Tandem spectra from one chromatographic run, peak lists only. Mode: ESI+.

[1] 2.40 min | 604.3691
{(118.0873 13), (133.0847 100), (166.0857 26), (177.1109 46), (216.9773 12), (219.0174 11), (221.1319 11), (243.1234 17), (275.9911 11), (283.1768 18), (287.1563 12), (336.6631 11), (339.2195 27), (380.3239 11), (398.3369 55), (399.3442 19), (416.3475 17), (445.7361 11), (552.2990 13), (560.3856 11), (578.3994 14), (601.8256 13)}

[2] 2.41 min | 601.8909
{(95.0505 12), (133.0855 100), (144.0784 19), (145.0504 15), (177.1114 96), (216.9782 14), (221.1378 26), (223.1447 14), (240.1540 12), (283.1721 15), (288.9927 14), (300.9892 12), (321.1250 14), (337.2059 34), (339.2181 17), (349.1748 12), (380.3263 15), (398.3367 100), (399.3452 28), (416.3521 16), (482.2552 14), (558.0320 13)}

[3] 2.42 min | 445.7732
{(98.0944 10), (163.0285 4), (176.9942 3), (189.0384 4), (207.0542 4), (225.0654 3), (233.0672 6), (251.0801 17), (273.2177 4), (277.0983 10), (380.3308 5), (398.3394 100), (399.3431 33), (400.3495 8), (430.3322 11)}

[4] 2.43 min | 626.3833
{(133.0846 6), (177.1112 5), (476.9916 3), (477.9893 4), (478.9890 4), (541.0051 9), (542.0056 3), (559.0178 4), (622.0292 6), (623.0270 100), (624.0286 32)}

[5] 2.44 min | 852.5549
{(850.4855 100)}

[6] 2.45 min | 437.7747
{(98.0974 16), (133.0837 34), (163.0258 23), (174.0692 23), (177.1120 38), (196.0803 21), (205.0893 25), (207.0536 86), (218.0961 20), (225.0656 20), (233.0687 67), (251.0793 100), (255.2096 20), (259.0896 16), (277.0936 96), (321.1187 23), (347.1673 16), (398.3406 70), (399.3415 30), (416.3446 60), (417.3497 46), (435.1774 17)}

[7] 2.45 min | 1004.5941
{(133.0487 41), (211.0571 21), (241.0728 29), (255.2065 75), (273.2269 61), (295.0969 35), (398.3394 56), (399.3451 21), (416.3502 100), (417.3526 51), (418.3587 30), (435.2691 51), (436.2195 18), (436.2684 18), (578.4016 49), (579.4042 27), (622.0170 20), (720.3231 17), (842.4747 21), (872.4941 21), (986.5314 26), (1002.4861 20)}

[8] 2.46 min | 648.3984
{(89.0606 11), (131.0694 13), (133.0844 100), (144.0758 27), (166.0898 14), (175.0970 12), (177.1103 93), (199.0897 11), (221.1369 28), (239.1492 12), (283.1708 20), (287.1436 11), (523.2758 11), (645.3483 43), (645.8527 45), (646.3505 36)}

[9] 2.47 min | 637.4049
{(89.0582 25), (133.0849 100), (134.0880 9), (144.0797 11), (161.1274 8), (166.0867 11), (175.0996 9), (177.1107 84), (188.1017 9), (221.1391 18), (255.2115 26), (283.1734 40), (375.2020 11), (391.1882 8), (435.2746 7), (479.2410 13), (523.2678 8), (576.3837 31), (577.3890 14), (602.0159 10), (611.3302 7), (613.3496 9)}

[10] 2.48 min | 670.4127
{(133.0847 100), (144.0766 57), (166.0896 36), (177.1116 74), (188.1009 22), (221.1361 32), (667.3604 47), (667.8637 52), (668.3693 28)}

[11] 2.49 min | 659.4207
{(87.0425 7), (89.0576 18), (113.0587 7), (133.0849 100), (134.0850 8), (144.0750 12), (166.0888 9), (175.0948 6), (177.1108 77), (178.1127 7), (188.1051 8), (199.0909 8), (221.1359 18), (239.1489 7), (243.1161 6), (283.1726 14), (327.2024 6), (331.1734 6), (375.1945 9), (419.2198 6), (523.2714 6), (551.2986 5)}

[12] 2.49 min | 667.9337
{(89.0577 19), (131.0680 6), (133.0847 100), (134.0880 12), (144.0768 16), (146.0920 6), (166.0905 28), (175.0969 7), (177.1113 67), (178.1169 9), (188.1019 20), (199.0937 8), (210.1133 17), (221.1398 23), (232.1270 7), (283.1751 15), (331.1638 5), (419.2247 6), (463.0953 7), (622.0259 27), (657.3680 6)}

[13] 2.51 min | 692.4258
{(89.0588 20), (133.0848 100), (144.0762 45), (166.0903 32), (177.1110 76), (188.1025 40), (210.1139 18), (221.1367 32), (283.1767 15), (689.3748 50), (689.8792 57), (690.3769 37)}

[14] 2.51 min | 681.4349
{(89.0585 21), (131.0693 7), (133.0845 100), (134.0872 8), (144.0781 9), (166.0882 12), (175.0970 7), (177.0551 8), (177.1114 83), (178.1182 7), (179.0685 8), (207.0640 19), (221.0794 63), (221.1372 27), (222.0841 8), (243.1186 9), (283.1744 16), (284.1739 6), (287.1476 6), (375.1986 6), (393.2158 6), (613.3358 8)}

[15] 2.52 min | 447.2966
{(87.0248 9), (87.0431 10), (89.0581 32), (102.0660 18), (115.0679 7), (119.0810 7), (123.0400 6), (126.0421 7), (133.0847 100), (134.0837 10), (173.1324 6), (177.1135 71), (178.1157 9), (196.0831 8), (221.1395 12), (239.1418 7), (251.0755 8), (278.1024 6), (283.1819 8), (298.1250 6), (401.1398 9), (430.3335 24)}

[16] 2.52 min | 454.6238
{(87.0422 11), (89.0573 45), (90.0620 6), (102.0672 10), (109.0306 6), (133.0851 100), (159.0733 7), (177.1143 58), (199.0741 10), (199.0931 15), (200.0824 7), (207.0471 7), (221.1411 11), (243.1334 7), (283.1734 10), (287.1415 14), (305.1557 12), (349.1702 10), (393.2141 30), (419.2211 8), (437.2321 23), (438.2357 9)}

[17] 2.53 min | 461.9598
{(87.0438 8), (89.0589 61), (102.0700 7), (111.0715 7), (113.0601 6), (131.0679 8), (133.0843 100), (134.0899 19), (174.0755 10), (175.0959 6), (177.1112 63), (178.1128 6), (199.0957 6), (207.0538 21), (221.1402 14), (239.1503 12), (240.1133 8), (243.1214 7), (251.0763 10), (259.0786 6), (277.0924 9), (419.2306 8)}

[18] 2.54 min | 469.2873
{(87.0424 10), (89.0584 32), (102.0664 14), (124.0825 12), (133.0848 100), (134.0867 9), (146.0923 11), (166.0856 11), (177.1111 60), (178.1163 9), (199.0940 14), (221.1364 23), (233.0670 10), (277.0939 13), (283.1765 9), (305.1567 15), (349.1840 17), (391.1852 10), (393.2062 30), (394.2099 10), (435.2155 8), (437.2328 32)}

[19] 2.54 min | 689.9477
{(87.0441 5), (89.0590 29), (102.0656 18), (111.0735 5), (113.0603 8), (117.0908 10), (124.0805 7), (131.0678 7), (133.0849 100), (136.0738 5), (146.0946 9), (175.0955 7), (177.1105 76), (178.1149 8), (219.1258 4), (221.1410 16), (239.1505 6), (283.1759 13), (539.9910 4), (602.0167 8), (622.0317 6), (687.3627 7)}

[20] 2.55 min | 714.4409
{(89.0597 10), (102.0679 3), (133.0851 35), (134.0892 5), (144.0734 10), (147.0429 7), (166.0895 6), (177.1111 31), (179.0714 4), (188.1036 8), (207.0644 28), (221.1349 10), (251.0912 100), (252.0951 19), (283.1705 5), (403.1351 4), (657.3655 3), (711.3868 9), (711.8931 9), (712.2906 7), (712.3959 7)}

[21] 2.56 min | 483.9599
{(89.0586 50), (102.0659 12), (133.0848 100), (177.1117 88), (207.0528 21), (221.1399 20), (251.0782 32), (277.0982 10), (283.1753 14), (287.1488 13), (305.1585 15), (331.1707 10), (349.1830 28), (375.1931 13), (393.2062 22), (419.2262 10), (437.2307 36), (481.2578 33), (481.9211 19), (482.2535 17)}

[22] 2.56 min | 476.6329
{(87.0419 7), (89.0580 47), (102.0678 4), (111.0730 6), (124.0799 8), (131.0708 4), (133.0852 100), (159.0994 7), (177.1111 32), (178.1167 5), (207.0549 5), (221.1385 9), (233.0754 5), (239.1515 4), (251.0770 4), (277.0959 4), (283.1724 5), (303.1167 4)}

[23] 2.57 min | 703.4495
{(89.0588 29), (133.0863 100), (136.0723 8), (144.0735 13), (159.0982 12), (166.0946 9), (167.0679 10), (175.0916 16), (177.1120 68), (221.1368 12), (239.1460 8), (243.1311 9), (283.1743 24), (327.1984 13), (393.2004 8), (551.3065 11), (613.3730 8), (655.3536 9), (657.3628 9), (658.3585 8), (701.3237 10), (701.3876 11)}

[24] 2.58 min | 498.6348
{(89.0581 27), (133.0855 100), (144.0764 33), (166.0882 31), (177.1109 60), (182.0597 14), (196.0864 17), (207.0536 29), (221.1369 20), (233.0665 19), (240.1117 16), (251.0789 43), (277.0968 39), (321.1198 14), (437.2350 16), (481.2643 18), (496.6007 74), (496.9330 78)}

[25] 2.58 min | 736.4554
{(89.0571 11), (124.0802 8), (133.0840 100), (134.0885 10), (144.0762 21), (146.0957 8), (155.0993 6), (166.0899 14), (175.0971 10), (177.1114 81), (178.1140 10), (188.1033 23), (221.1392 15), (255.2115 6), (265.1668 6), (283.1719 14), (430.3322 11), (569.3184 6), (613.3375 6), (733.4037 31), (733.8987 14), (734.4075 13)}

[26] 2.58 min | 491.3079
{(87.0415 10), (89.0589 25), (102.0664 8), (113.0581 4), (117.0920 7), (124.0803 9), (131.0686 6), (133.0851 100), (134.0878 6), (147.0382 3), (174.0747 5), (175.0937 4), (177.1122 45), (196.0863 3), (207.0553 4), (221.1379 12), (239.1487 6), (251.0798 6), (277.0921 3), (283.1704 5), (474.3562 5), (481.2587 4)}

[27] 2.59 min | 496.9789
{(89.0589 31), (102.0674 13), (124.0797 11), (133.0850 100), (144.0781 7), (146.0955 10), (177.1113 56), (199.0921 7), (207.0533 10), (221.1385 14), (251.0805 12), (277.0945 6), (283.1750 7), (287.1453 6), (305.1572 12), (331.1719 6), (349.1805 16), (391.1908 6), (393.2076 20), (437.2350 26), (463.2453 7), (481.2582 24)}

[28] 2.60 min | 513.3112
{(89.0588 28), (133.0844 82), (138.0340 14), (144.0772 16), (147.0376 15), (160.0480 12), (166.0900 25), (177.1117 51), (188.1023 12), (207.0535 20), (221.1381 24), (233.0678 11), (251.0803 38), (277.0925 18), (283.1750 13), (435.2215 12), (511.2751 100), (511.6099 85)}

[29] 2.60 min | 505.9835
{(87.0431 9), (89.0579 30), (102.0678 7), (117.0901 6), (133.0854 100), (134.0891 8), (144.0753 15), (166.0884 9), (175.0922 7), (177.1109 65), (178.1135 8), (188.1030 8), (199.0949 7), (218.0960 9), (221.1371 21), (233.0693 6), (239.1461 7), (251.0792 12), (283.1738 9), (331.1718 8), (437.2348 7), (481.2518 8)}

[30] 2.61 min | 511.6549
{(89.0586 32), (102.0661 21), (124.0807 14), (133.0848 100), (134.0881 9), (144.0778 13), (146.0946 9), (166.0889 10), (177.1108 65), (199.0943 9), (221.1378 18), (251.0795 9), (277.0961 9), (305.1573 10), (331.1715 10), (349.1824 14), (375.1993 11), (393.2087 16), (437.2344 20), (463.2494 9), (481.2618 26)}

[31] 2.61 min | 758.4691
{(89.0573 22), (102.0662 15), (113.0580 5), (117.0887 5), (124.0797 9), (131.0700 9), (133.0844 100), (134.0895 6), (144.0758 9), (146.0939 7), (155.0993 12), (166.0896 8), (177.1121 59), (178.1147 5), (188.1035 6), (199.1219 9), (219.1225 4), (221.1374 22), (239.1474 4), (283.1701 7), (755.4178 11), (756.4297 6)}

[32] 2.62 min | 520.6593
{(89.0577 24), (102.0668 6), (124.0791 6), (131.0688 6), (133.0853 100), (139.0522 6), (144.0755 14), (152.0588 8), (166.0890 13), (174.0719 12), (177.1118 57), (188.1015 9), (196.0853 11), (221.1372 16), (251.0804 7), (283.1716 10), (287.1470 7), (375.1993 9), (419.2281 6), (435.2189 7), (437.2301 7), (507.2747 7)}

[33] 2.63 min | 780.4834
{(89.0588 20), (102.0674 6), (117.0897 6), (124.0795 7), (133.0852 100), (134.0883 6), (144.0762 13), (146.0950 8), (155.1003 6), (166.0891 27), (175.0932 10), (177.1117 66), (178.1134 8), (188.1024 19), (207.0654 14), (210.1128 8), (221.1384 20), (283.1716 11), (309.1901 7), (777.4325 18), (777.9311 14), (778.4348 12)}

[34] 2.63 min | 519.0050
{(87.0431 5), (89.0587 35), (102.0674 11), (111.0721 7), (113.0593 6), (115.0728 4), (117.0924 6), (124.0788 6), (131.0692 5), (133.0849 100), (134.0875 10), (144.0755 4), (146.0946 4), (159.1016 4), (177.1115 52), (178.1145 5), (196.0842 5), (221.1384 15), (239.1458 6), (283.1757 9), (437.2301 4), (481.2606 4)}

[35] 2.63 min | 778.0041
{(87.0439 5), (89.0585 38), (113.0633 8), (131.0717 9), (133.0851 100), (144.0794 11), (146.0900 8), (155.1000 11), (164.1088 6), (166.0919 6), (175.0978 8), (177.1114 84), (188.1048 17), (199.0904 6), (219.1206 8), (221.1379 31), (232.1268 7), (239.1461 12), (265.1596 10), (283.1696 14), (569.3149 6), (745.4123 6)}

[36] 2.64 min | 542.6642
{(89.0584 21), (102.0669 15), (133.0849 100), (144.0764 33), (147.0384 14), (156.0751 52), (166.0887 26), (177.1105 68), (188.1033 18), (221.1375 22), (251.0804 12), (277.0955 16), (393.2083 15), (437.2337 15), (481.2606 13), (492.3201 25), (510.3340 27), (525.2878 22), (528.3393 17), (540.6245 82), (540.9587 89)}

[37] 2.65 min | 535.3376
{(87.0426 9), (89.0588 30), (102.0673 14), (124.0794 8), (133.0847 100), (134.0897 7), (144.0767 9), (166.0888 6), (174.0708 5), (175.0948 4), (177.1119 45), (188.1041 5), (196.0853 5), (199.0933 4), (221.1386 13), (239.1484 6), (251.0804 5), (283.1769 7), (302.9883 7), (437.2336 5), (481.2570 4), (525.2873 4)}

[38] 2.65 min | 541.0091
{(89.0590 29), (102.0667 16), (124.0802 10), (133.0846 100), (134.0874 9), (144.0759 19), (146.0928 10), (166.0901 10), (177.1117 63), (188.1026 8), (199.0934 7), (221.1381 18), (283.1739 6), (305.1555 7), (349.1823 14), (393.2088 16), (419.2236 6), (437.2330 17), (481.2605 14), (525.2856 15)}

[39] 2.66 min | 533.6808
{(87.0434 7), (89.0587 36), (102.0673 18), (111.0711 3), (115.0748 5), (117.0902 5), (124.0797 5), (131.0690 6), (133.0853 100), (134.0871 5), (144.0773 7), (159.0994 5), (177.1112 44), (178.1131 4), (188.0751 6), (221.1387 12), (239.1507 9), (283.1751 10), (293.9596 4), (301.9805 5), (302.9870 23), (348.9748 12)}

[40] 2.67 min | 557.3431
{(89.0588 30), (102.0662 14), (124.0796 12), (133.0851 100), (144.0769 28), (146.0925 13), (166.0896 19), (177.1117 87), (188.1022 13), (221.1382 19), (251.0801 13), (349.1809 12), (375.1967 10), (393.2079 13), (437.2345 17), (481.2607 21), (525.2882 17), (555.3008 56), (555.6360 48)}

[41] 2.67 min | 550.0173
{(87.0431 10), (89.0588 31), (102.0671 20), (113.0581 3), (117.0897 6), (124.0803 10), (131.0703 8), (133.0851 100), (134.0900 5), (144.0759 8), (146.0939 6), (156.0773 4), (159.1014 4), (166.0894 6), (177.1120 48), (178.1141 3), (188.1031 5), (221.1392 15), (239.1488 8), (265.1649 4), (283.1741 7), (419.2256 3)}

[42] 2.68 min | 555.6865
{(89.0584 27), (102.0671 21), (124.0803 19), (131.0681 7), (133.0851 100), (134.0878 8), (144.0767 21), (146.0934 14), (166.0889 8), (177.1120 69), (188.1028 12), (199.0932 7), (221.1380 21), (243.1215 6), (283.1721 7), (331.1718 7), (349.1812 13), (393.2095 17), (437.2327 16), (481.2608 17), (525.2865 16)}

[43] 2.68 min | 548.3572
{(87.0423 8), (89.0588 31), (102.0653 11), (117.0906 4), (124.0802 7), (131.0704 6), (133.0853 100), (134.0886 7), (156.0748 5), (159.0990 4), (175.0956 6), (177.1115 52), (178.1152 5), (221.1405 12), (239.1487 6), (265.1621 4), (283.1745 6), (393.2066 3), (546.3564 4)}

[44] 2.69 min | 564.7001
{(80.0543 4), (87.0432 7), (89.0588 35), (102.0662 14), (117.0885 4), (124.0802 8), (131.0679 5), (133.0848 100), (134.0884 6), (144.0775 8), (146.0934 9), (166.0885 6), (175.0959 7), (177.1120 51), (178.1148 6), (188.1021 4), (221.1379 13), (239.1475 5), (283.1747 8), (287.1472 3), (428.1481 4), (463.2449 3)}

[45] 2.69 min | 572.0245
{(89.0589 27), (102.0670 22), (124.0800 18), (131.0704 9), (133.0853 100), (134.0868 7), (144.0758 22), (146.0940 12), (166.0884 15), (177.1118 67), (188.1030 10), (221.1383 23), (283.1732 8), (305.1551 7), (349.1821 11), (393.2065 12), (437.2358 16), (481.2624 14), (525.2880 12), (569.3130 13), (569.9747 18), (570.3124 24)}

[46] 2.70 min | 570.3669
{(87.0441 6), (89.0593 24), (102.0667 11), (124.0788 11), (133.0852 100), (144.0765 18), (146.0935 13), (166.0901 11), (177.1112 57), (178.1145 7), (188.1035 10), (221.1376 18), (283.1753 10), (287.1488 5), (305.1572 5), (331.1752 6), (349.1817 11), (375.2014 5), (393.2090 13), (437.2342 12), (481.2573 13), (525.2866 10)}

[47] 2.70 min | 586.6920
{(89.0588 19), (124.0809 11), (133.0849 100), (144.0763 39), (146.0926 11), (166.0899 33), (177.1118 81), (188.1041 25), (210.1165 13), (221.1386 26), (232.1292 12), (283.1743 14), (481.2628 12), (525.2856 12), (569.3113 11), (584.6506 86), (584.9847 90)}

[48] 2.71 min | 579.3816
{(87.0430 6), (89.0588 31), (102.0672 21), (113.0567 3), (115.0749 5), (117.0907 3), (124.0805 9), (131.0665 5), (133.0854 100), (134.0885 8), (144.0777 6), (146.0941 7), (166.0894 5), (175.0931 5), (177.1118 50), (178.1165 4), (188.1025 4), (221.1369 13), (239.1491 6), (283.1756 9), (481.2600 3), (525.2869 3)}

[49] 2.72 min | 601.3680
{(89.0592 17), (102.0686 10), (133.0848 65), (144.0775 46), (147.0398 8), (166.0889 34), (177.1115 64), (188.1026 31), (210.1175 17), (221.1389 16), (232.1288 13), (254.1427 10), (283.1745 12), (599.3275 100), (599.6608 91)}

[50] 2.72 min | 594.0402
{(89.0590 25), (102.0668 7), (124.0800 6), (133.0852 100), (134.0882 11), (144.0772 28), (146.0933 8), (166.0898 21), (175.0978 8), (177.1115 69), (188.1030 16), (196.0843 7), (199.0921 8), (210.1148 7), (221.1391 24), (239.1508 8), (283.1765 19), (287.1498 8), (331.1735 8), (349.1821 6), (525.2841 7), (569.3069 8)}

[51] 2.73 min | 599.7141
{(89.0592 18), (102.0670 17), (124.0810 13), (133.0844 100), (144.0772 30), (146.0922 15), (155.0980 8), (166.0898 18), (177.1115 63), (188.1054 19), (210.1164 8), (221.1384 26), (243.1203 8), (283.1761 13), (393.2085 13), (437.2356 9), (481.2635 9), (525.2886 13), (569.3077 11)}

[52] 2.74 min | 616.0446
{(89.0584 17), (133.0848 87), (144.0759 52), (166.0906 55), (177.1117 89), (182.0560 12), (188.1027 34), (199.0939 12), (210.1142 16), (221.1370 28), (232.1294 15), (243.1198 12), (463.2498 12), (613.3350 13), (614.0021 83), (614.3364 100)}

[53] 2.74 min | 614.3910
{(89.0585 26), (133.0853 100), (144.0775 44), (146.0938 13), (166.0912 30), (177.1122 98), (188.1044 43), (210.1167 24), (221.1367 27), (232.1315 17), (283.1738 17), (375.1958 17), (393.2099 11), (437.2350 13), (569.3130 13)}

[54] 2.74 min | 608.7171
{(87.0443 6), (89.0588 39), (102.0670 16), (117.0894 8), (124.0793 10), (131.0673 6), (133.0854 100), (134.0871 8), (144.0759 9), (146.0935 6), (166.0898 12), (175.0976 7), (177.1116 70), (178.1156 6), (180.1018 9), (188.1014 8), (199.0948 7), (221.1379 13), (265.1628 6), (283.1724 8), (287.1406 7), (569.3068 6)}

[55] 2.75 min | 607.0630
{(87.0440 7), (89.0586 31), (102.0679 15), (113.0596 5), (124.0800 11), (131.0695 10), (133.0851 100), (134.0886 8), (144.0765 6), (175.0961 9), (177.1118 53), (178.1160 6), (180.0984 6), (188.1014 5), (199.0963 6), (221.1403 16), (265.1651 5), (283.1740 14), (330.0922 5), (481.2630 4), (482.2687 4), (525.2906 4)}

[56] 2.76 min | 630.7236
{(87.0432 10), (89.0589 27), (124.0805 9), (133.0847 100), (144.0782 33), (146.0931 16), (166.0899 27), (177.0563 11), (177.1117 62), (188.1037 19), (210.1162 13), (221.1374 27), (283.1747 14), (349.1810 12), (393.2113 10), (437.2320 8), (481.2643 11), (525.2857 8), (569.3099 9), (613.3320 9), (628.6751 26), (629.0133 18)}

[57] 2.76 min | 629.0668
{(89.0587 30), (102.0691 10), (121.0650 10), (133.0852 100), (134.0901 8), (144.0761 25), (146.0941 15), (166.0890 17), (177.0530 10), (177.1117 69), (188.1018 28), (210.1144 12), (221.1390 22), (283.1755 16), (349.1816 8), (393.2113 9), (419.2242 9), (437.2342 11), (481.2571 9), (525.2892 8), (569.3098 14), (613.3304 10)}

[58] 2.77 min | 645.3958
{(89.0576 28), (121.0620 15), (133.0850 94), (144.0773 34), (166.0925 46), (177.0558 33), (177.1114 100), (188.1029 57), (201.0533 31), (210.1155 23), (221.1397 37), (232.1319 33), (243.1180 16), (254.1420 17), (283.1725 22), (312.1248 13), (325.1045 35), (375.1968 15), (462.1913 28), (463.1942 21), (643.3510 52), (643.6895 87)}

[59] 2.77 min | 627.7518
{(89.0591 22), (102.0669 12), (121.0633 25), (124.0803 9), (133.0850 100), (134.0897 9), (144.0763 13), (177.0535 14), (177.1122 94), (188.1025 12), (201.0555 21), (210.1181 9), (221.1392 22), (272.1300 10), (283.1687 10), (349.1861 10), (437.2465 8), (481.2550 8), (488.1712 24), (613.3399 10), (624.0323 12), (625.0389 29)}

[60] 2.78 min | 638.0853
{(80.0542 4), (87.0437 7), (89.0583 30), (102.0689 9), (111.0703 5), (113.0545 6), (131.0644 7), (133.0842 100), (134.0880 7), (144.0787 6), (166.0921 7), (177.1116 51), (188.1004 5), (199.0938 5), (221.1342 13), (239.1489 7), (240.1511 4), (277.0965 5), (283.1760 11), (437.2355 5), (602.0205 12), (613.3448 4)}

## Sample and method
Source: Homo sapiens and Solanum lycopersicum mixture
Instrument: maXis
Study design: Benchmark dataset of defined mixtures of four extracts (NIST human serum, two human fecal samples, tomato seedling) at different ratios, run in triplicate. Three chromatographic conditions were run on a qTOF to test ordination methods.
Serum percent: 0
Material: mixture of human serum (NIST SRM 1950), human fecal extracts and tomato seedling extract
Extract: 70/30 methanol/water, SPE Oasis HLB
Study: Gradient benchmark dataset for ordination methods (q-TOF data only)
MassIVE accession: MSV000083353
